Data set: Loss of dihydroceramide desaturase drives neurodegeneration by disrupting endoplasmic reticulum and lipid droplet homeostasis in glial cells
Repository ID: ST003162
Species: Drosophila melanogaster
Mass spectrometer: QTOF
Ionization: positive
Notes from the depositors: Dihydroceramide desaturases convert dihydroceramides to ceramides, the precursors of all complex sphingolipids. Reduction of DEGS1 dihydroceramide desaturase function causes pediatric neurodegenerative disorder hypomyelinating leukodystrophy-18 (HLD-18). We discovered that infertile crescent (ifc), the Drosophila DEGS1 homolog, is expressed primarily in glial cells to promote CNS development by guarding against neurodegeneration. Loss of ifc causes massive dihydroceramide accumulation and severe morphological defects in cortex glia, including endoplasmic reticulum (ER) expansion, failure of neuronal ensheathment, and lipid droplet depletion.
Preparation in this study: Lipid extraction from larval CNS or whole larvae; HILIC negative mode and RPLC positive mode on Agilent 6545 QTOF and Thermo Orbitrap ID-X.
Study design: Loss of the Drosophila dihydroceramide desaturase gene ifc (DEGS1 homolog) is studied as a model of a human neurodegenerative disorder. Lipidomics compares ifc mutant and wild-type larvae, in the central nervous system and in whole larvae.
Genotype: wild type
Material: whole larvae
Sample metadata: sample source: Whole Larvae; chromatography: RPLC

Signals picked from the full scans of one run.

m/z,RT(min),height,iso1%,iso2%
493.338,13.47,2.0e3,-,-
506.420,13.50,3.3e3,42,-
90.119,13.51,1.4e3,-,-
520.436,13.52,4.5e3,-,-
686.473,13.52,1.8e3,44,-
845.453,13.53,2.2e3,42,-
111.091,13.53,2.0e3,-,-
1027.427,13.53,1.9e3,-,-
490.338,13.53,1.8e3,-,-
851.465,13.54,5.4e3,47,-
919.451,13.54,1.6e3,41,-
1005.445,13.54,1.5e3,52,-
1049.408,13.54,1.4e3,-,-
908.621,13.55,1.4e3,-,-
740.521,13.56,8.1e3,50,14
762.504,13.56,1.4e3,50,-
860.463,13.58,2.7e3,50,-
656.426,13.59,4.0e3,46,-
900.451,13.59,3.1e3,45,-
420.321,13.59,2.6e3,-,-
463.353,13.59,1.8e3,-,-
831.608,13.60,2.1e3,-,-
760.560,13.61,9.9e3,56,12
792.476,13.61,4.7e3,45,16
809.467,13.61,2.7e3,53,-
724.991,13.61,2.1e3,-,-
922.433,13.61,2.0e3,53,-
782.448,13.61,1.9e3,49,45
727.499,13.61,1.8e3,-,-
146.165,13.67,5.0e3,-,-
754.462,13.69,2.2e3,46,-
52.005,13.70,1.3e3,-,-
732.481,13.71,7.3e3,43,15
112.112,13.71,1.4e3,-,-
457.272,13.73,2.2e3,-,-
693.469,13.74,1.8e3,44,-
803.467,13.74,1.5e3,54,-
710.496,13.75,4.9e3,43,-
715.452,13.76,3.0e3,44,-
104.135,13.77,9.3e3,-,-
712.489,13.77,6.5e3,-,-
493.348,13.79,1.9e3,-,-
661.463,13.80,3.8e3,-,-
713.492,13.80,2.4e3,-,-
682.442,13.81,2.1e3,50,-
660.460,13.84,9.0e3,-,-
656.426,13.84,6.3e3,39,10
678.409,13.84,2.7e3,35,-
149.023,13.85,1.9e3,-,-
493.421,13.85,1.8e3,-,-
186.222,13.86,1.8e3,-,-
463.368,13.86,1.6e3,-,-
736.493,13.86,1.5e3,50,-
498.415,13.87,6.3e3,35,-
488.394,13.87,2.1e3,-,-
419.316,13.88,7.4e3,-,-
595.411,13.88,3.7e3,39,15
871.469,13.88,2.9e3,46,30
934.637,13.88,2.0e3,-,-
1031.460,13.88,1.6e3,-,-
478.388,13.88,1.4e3,-,-
878.484,13.89,3.0e3,34,-
519.345,13.90,9.2e3,37,-
766.536,13.90,3.6e3,56,19
138.092,13.90,2.3e3,-,-
1053.444,13.90,1.9e3,56,-
283.227,13.90,1.8e3,-,-
945.468,13.90,1.6e3,47,-
877.481,13.91,7.1e3,-,-
1075.425,13.91,1.9e3,-,-
288.290,13.93,1.6e3,-,-
59.060,13.93,1.5e3,-,-
786.576,13.95,4.9e3,51,-
752.511,13.95,3.6e3,24,-
766.478,13.95,4.6e3,55,24
818.491,13.96,2.6e3,43,-
741.467,13.99,7.8e3,40,11
719.486,13.99,3.9e3,56,-
653.463,13.99,2.8e3,59,-
835.483,13.99,1.7e3,-,-
763.450,14.00,2.5e3,-,-
820.606,14.00,1.4e3,-,-
332.331,14.03,2.8e3,-,-
780.478,14.05,3.3e3,45,-
642.209,14.05,1.6e3,53,-
912.494,14.07,1.6e3,-,-
682.442,14.08,2.9e3,42,-
463.375,14.08,1.9e3,-,-
813.594,14.08,1.9e3,-,-
792.493,14.09,5.0e3,55,24
952.482,14.09,2.2e3,47,-
844.507,14.10,3.3e3,56,-
123.090,14.10,2.1e3,-,-
861.497,14.10,1.7e3,62,-
812.591,14.10,3.6e3,-,-
85.051,14.10,2.6e3,-,-
52.005,14.10,1.8e3,-,-
498.415,14.11,5.7e3,-,-
520.347,14.11,4.8e3,44,-
801.552,14.12,3.4e3,53,17
255.196,14.12,1.7e3,-,-
283.227,14.12,1.5e3,-,-
974.464,14.12,1.5e3,-,-
738.505,14.13,6.1e3,48,-
822.483,14.14,3.4e3,70,26
499.419,14.15,2.3e3,-,-
505.378,14.15,1.9e3,-,-
828.563,14.16,1.5e3,-,-
88.087,14.17,3.2e3,-,-
612.163,14.17,3.2e3,-,-
363.231,14.17,1.5e3,-,-
614.162,14.18,1.4e3,-,-
613.164,14.19,2.1e3,-,-
462.430,14.20,1.7e3,-,-
502.423,14.20,1.6e3,-,-
129.139,14.20,1.5e3,-,-
317.241,14.21,3.3e3,-,-
648.460,14.23,2.1e3,54,-
125.107,14.26,4.0e3,-,-
113.081,14.27,2.2e3,-,-
142.159,14.28,1.4e3,-,-
767.483,14.30,8.4e3,65,20
789.465,14.30,2.8e3,-,-
730.438,14.30,1.6e3,-,-
118.123,14.31,2.1e3,-,-
507.345,14.31,1.6e3,-,-
745.501,14.32,5.4e3,48,16
708.459,14.32,3.8e3,44,-
716.464,14.32,2.9e3,-,-
836.464,14.32,1.5e3,-,-
491.371,14.33,2.9e3,-,-
736.559,14.33,2.3e3,50,-
790.468,14.33,1.7e3,-,-
846.622,14.34,2.0e3,-,-
882.518,14.34,5.9e3,30,-
101.115,14.34,1.6e3,-,-
859.532,14.36,9.3e3,52,19
283.227,14.36,1.4e3,-,-
903.496,14.37,3.9e3,50,-
545.361,14.38,7.7e3,35,15
136.112,14.38,2.1e3,-,-
524.431,14.39,5.4e3,39,25
692.508,14.39,3.6e3,-,-
139.123,14.39,2.9e3,-,-
520.347,14.39,2.0e3,-,-
512.504,14.40,2.0e3,-,-
652.514,14.40,1.8e3,58,-
503.371,14.41,8.6e3,-,-
498.415,14.41,1.9e3,42,-
693.513,14.41,1.8e3,-,-
808.931,14.42,1.4e3,76,-
138.128,14.43,1.4e3,-,-
797.941,14.44,3.1e3,98,-
517.387,14.44,1.6e3,-,-
870.523,14.45,1.7e3,48,-
818.509,14.46,4.0e3,47,28
838.606,14.46,2.2e3,51,-
764.521,14.47,4.2e3,47,-
495.345,14.47,3.8e3,34,-
765.023,14.47,1.9e3,104,-
764.578,14.49,3.2e3,26,-
908.469,14.49,1.8e3,55,-
930.466,14.49,1.8e3,53,-
1116.779,14.49,1.6e3,-,-
828.470,14.49,1.5e3,-,-
878.452,14.49,1.4e3,87,-
475.418,14.49,2.1e3,-,-
257.211,14.50,2.9e3,-,-
806.492,14.50,2.8e3,50,-
846.455,14.50,2.3e3,-,-
836.472,14.50,1.5e3,84,-
729.515,14.51,8.4e3,-,-
824.472,14.51,2.5e3,-,-
439.378,14.52,3.3e3,29,-
717.018,14.52,3.2e3,-,-
772.499,14.52,2.6e3,-,-
925.452,14.52,2.4e3,-,-
1147.253,14.52,1.7e3,-,-
474.415,14.53,6.5e3,-,-
1108.246,14.53,2.2e3,78,-
1498.007,14.53,1.7e3,-,-
826.474,14.53,1.4e3,-,-
748.558,14.54,2.7e3,-,-
723.497,14.54,2.7e3,48,-
1434.503,14.54,2.4e3,108,-
789.478,14.54,1.6e3,-,-
734.477,14.54,8.1e3,44,15
184.074,14.54,6.5e3,-,-
1419.023,14.54,5.2e3,183,-
1101.260,14.54,2.6e3,144,-
1437.991,14.54,2.5e3,88,61
734.994,14.54,1.9e3,-,-
371.740,14.54,1.6e3,-,-
749.503,14.54,1.6e3,81,-
1498.507,14.54,1.5e3,128,-
1166.242,14.54,1.4e3,117,-
1086.251,14.54,1.4e3,111,-
1067.270,14.55,5.3e3,131,-
1416.005,14.55,4.1e3,75,38
1146.751,14.55,2.2e3,-,-
